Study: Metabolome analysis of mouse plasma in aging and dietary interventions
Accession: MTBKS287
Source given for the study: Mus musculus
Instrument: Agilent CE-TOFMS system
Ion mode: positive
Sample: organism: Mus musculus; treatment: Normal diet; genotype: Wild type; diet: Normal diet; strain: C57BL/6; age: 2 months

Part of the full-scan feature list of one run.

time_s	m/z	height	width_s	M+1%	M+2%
529	66.964	3.2e3	5	-	-
529	84.959	2.5e3	18	-	-
530	66.314	6.7e3	5	-	-
530	66.775	3.6e3	5	-	-
530	297.245	3.0e3	15	-	-
531	67.408	2.4e3	7	-	-
532	67.484	2.2e3	7	-	-
534	182.038	2.5e3	9	-	-
534	68.075	2.6e3	5	-	-
535	66.700	4.1e3	5	-	-
536	68.021	4.4e3	17	-	-
536	97.211	2.4e3	6	-	-
537	107.069	3.5e3	12	-	-
539	117.011	2.8e3	7	-	-
540	129.029	7.8e3	25	-	-
540	425.213	6.8e3	3	-	-
541	67.555	2.2e3	6	-	-
542	107.073	3.1e3	13	-	-
542	67.181	3.4e3	5	-	-
544	67.219	2.9e3	5	-	-
544	166.061	2.2e3	5	-	-
544	153.007	9.0e3	5	-	-
544	134.997	8.7e3	5	-	-
544	165.063	8.1e3	122	-	-
544	153.035	8.0e3	32	-	-
544	162.991	6.6e3	9	-	-
544	219.055	6.0e3	6	-	-
544	84.962	4.2e3	12	-	-
544	66.992	3.1e3	4	-	-
544	137.032	2.4e3	75	-	-
545	162.995	4.3e3	8	-	-
545	111.995	2.4e3	4	-	-
546	66.752	4.0e3	4	-	-
546	425.213	7.2e3	19	-	-
548	93.054	4.3e3	7	-	-
548	66.700	4.2e3	13	-	-
550	67.337	2.5e3	5	-	-
551	107.069	3.6e3	6	-	-
551	68.076	2.5e3	5	-	-
552	66.230	8.1e3	17	-	-
553	93.051	4.4e3	53	-	-
553	67.242	3.1e3	7	-	-
553	385.291	2.6e3	16	26	-
555	67.295	2.7e3	7	-	-
556	67.399	2.4e3	9	-	-
557	66.277	7.9e3	7	-	-
558	66.315	6.9e3	7	-	-
560	153.031	6.7e3	3	-	-
560	107.073	3.5e3	15	-	-
560	67.560	2.2e3	3	-	-
560	162.995	4.2e3	9	-	-
561	66.254	7.5e3	8	-	-
561	68.997	6.0e3	22	-	-
564	165.014	2.5e3	28	-	-
564	66.540	4.9e3	7	-	-
564	162.991	4.8e3	7	-	-
566	297.239	2.8e3	40	-	-
566	164.985	2.6e3	28	-	-
566	66.015	8.4e3	5	-	-
566	83.149	2.5e3	13	-	-
566	67.541	2.3e3	7	-	-
568	425.220	7.0e3	11	-	-
568	129.029	8.5e3	21	-	-
568	68.017	4.0e3	12	-	-
568	64.016	2.8e3	5	-	-
570	267.228	2.2e3	5	-	-
570	66.503	5.2e3	5	-	-
570	182.038	2.3e3	6	-	-
570	64.891	2.2e3	9	-	-
572	66.230	8.3e3	13	-	-
573	385.291	2.7e3	12	-	-
574	153.035	7.1e3	23	-	-
574	68.997	5.5e3	31	-	-
574	162.991	4.9e3	33	-	-
574	135.028	4.0e3	33	-	-
574	182.033	3.3e3	43	-	-
574	66.719	4.0e3	9	-	-
575	165.007	2.8e3	8	-	-
576	66.211	8.3e3	6	-	-
576	66.029	9.0e3	11	-	-
576	129.033	7.6e3	5	-	-
576	67.021	3.3e3	4	-	-
577	67.352	2.7e3	11	-	-
578	297.245	2.5e3	13	-	-
579	66.644	4.4e3	5	-	-
580	66.667	4.2e3	4	-	-
580	67.181	3.2e3	5	-	-
581	67.162	3.3e3	5	-	-
581	135.024	3.2e3	5	-	-
581	67.546	2.3e3	6	-	-
582	68.076	2.7e3	6	-	-
583	64.019	2.8e3	11	-	-
583	67.361	2.6e3	5	-	-
584	135.028	3.2e3	11	-	-
584	64.016	2.8e3	17	-	-
584	84.073	2.4e3	7	-	-
585	64.872	2.3e3	8	-	-
586	385.291	2.7e3	49	-	-
587	62.061	7.2e3	5	-	-
587	66.343	6.5e3	5	-	-
